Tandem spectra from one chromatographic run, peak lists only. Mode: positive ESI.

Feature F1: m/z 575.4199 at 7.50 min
Mz: [123.042, 131.090, 133.103, 137.059, 193.090, 197.082, 211.095, 237.112, 267.121, 277.223, 525.286, 573.318, 573.379, 575.421]
rel_int: [39, 24, 28, 27, 24, 23, 37, 37, 33, 24, 27, 36, 30, 999]

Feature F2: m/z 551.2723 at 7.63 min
Mz: [123.044, 177.093, 179.105, 251.132, 449.198, 454.249, 478.240, 479.247, 492.248, 525.296, 533.255, 536.244, 549.361, 551.272]
rel_int: [21, 22, 27, 26, 23, 20, 180, 68, 21, 22, 22, 32, 35, 999]

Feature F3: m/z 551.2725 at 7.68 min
Mz: [421.242, 463.252, 478.241, 479.243, 493.262, 521.259, 522.263, 523.275, 524.268, 525.287, 535.277, 536.283, 549.256, 551.272]
rel_int: [39, 49, 214, 75, 48, 210, 83, 57, 36, 38, 104, 53, 673, 999]

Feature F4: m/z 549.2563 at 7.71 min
Mz: [123.044, 349.166, 421.245, 447.223, 448.219, 449.239, 461.197, 478.235, 479.287, 493.263, 521.258, 522.263, 523.264, 549.255]
rel_int: [46, 30, 31, 26, 29, 29, 37, 44, 27, 147, 421, 122, 31, 999]

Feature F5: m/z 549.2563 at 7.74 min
Mz: [163.074, 179.070, 181.086, 211.099, 255.122, 477.226, 478.242, 493.258, 495.289, 521.258, 523.277, 524.277, 547.415, 549.255]
rel_int: [64, 70, 71, 70, 94, 68, 76, 67, 86, 355, 385, 144, 75, 999]

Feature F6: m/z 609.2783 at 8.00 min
Mz: [123.042, 177.092, 181.086, 323.149, 477.237, 531.239, 532.249, 550.260, 559.237, 591.263, 592.264, 607.302, 607.411, 609.277]
rel_int: [84, 90, 87, 106, 92, 174, 118, 87, 256, 480, 111, 89, 109, 999]

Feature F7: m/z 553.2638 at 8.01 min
Mz: [123.044, 137.058, 179.070, 181.089, 193.087, 195.101, 237.108, 251.128, 293.142, 295.154, 307.156, 551.281, 551.365, 553.259]
rel_int: [96, 107, 57, 95, 83, 68, 182, 104, 57, 56, 65, 80, 55, 999]

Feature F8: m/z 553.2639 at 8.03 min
Mz: [121.065, 123.043, 163.076, 181.085, 191.074, 209.080, 237.113, 293.141, 309.142, 365.189, 419.193, 551.277, 551.372, 553.261]
rel_int: [59, 75, 65, 70, 68, 73, 121, 57, 63, 82, 94, 104, 56, 999]

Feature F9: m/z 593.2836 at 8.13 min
Mz: [123.041, 137.057, 197.083, 307.159, 459.220, 460.228, 533.258, 534.266, 564.246, 565.285, 590.401, 591.256, 591.372, 593.282]
rel_int: [36, 18, 24, 23, 17, 25, 188, 74, 16, 16, 18, 17, 21, 999]

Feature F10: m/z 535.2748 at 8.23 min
Mz: [179.070, 193.084, 195.099, 197.080, 233.116, 237.110, 238.120, 263.129, 295.118, 295.153, 463.298, 476.257, 533.257, 535.277]
rel_int: [31, 20, 21, 20, 19, 29, 19, 29, 22, 41, 27, 21, 20, 999]

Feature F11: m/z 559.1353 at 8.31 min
Mz: [123.042, 123.084, 137.058, 177.089, 181.083, 193.086, 195.102, 209.082, 221.113, 237.112, 251.126, 255.121, 557.297, 559.138]
rel_int: [207, 59, 129, 61, 120, 87, 74, 101, 72, 89, 68, 66, 142, 999]

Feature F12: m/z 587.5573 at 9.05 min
Mz: [123.043, 125.023, 137.057, 179.069, 181.087, 184.890, 195.098, 197.082, 211.097, 237.112, 267.126, 327.140, 329.160, 587.553]
rel_int: [91, 39, 59, 50, 138, 41, 45, 82, 48, 136, 40, 38, 60, 999]

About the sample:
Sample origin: Rhinoceros unicornis
Mass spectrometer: maXis
Study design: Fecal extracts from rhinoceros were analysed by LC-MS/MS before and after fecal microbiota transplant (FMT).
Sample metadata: material: feces; extract: methanol; method: maXis C18 UHPLC positive
Study: SD Zoo - Rhino FMT - Maxis
Tags: Rhino, fecal
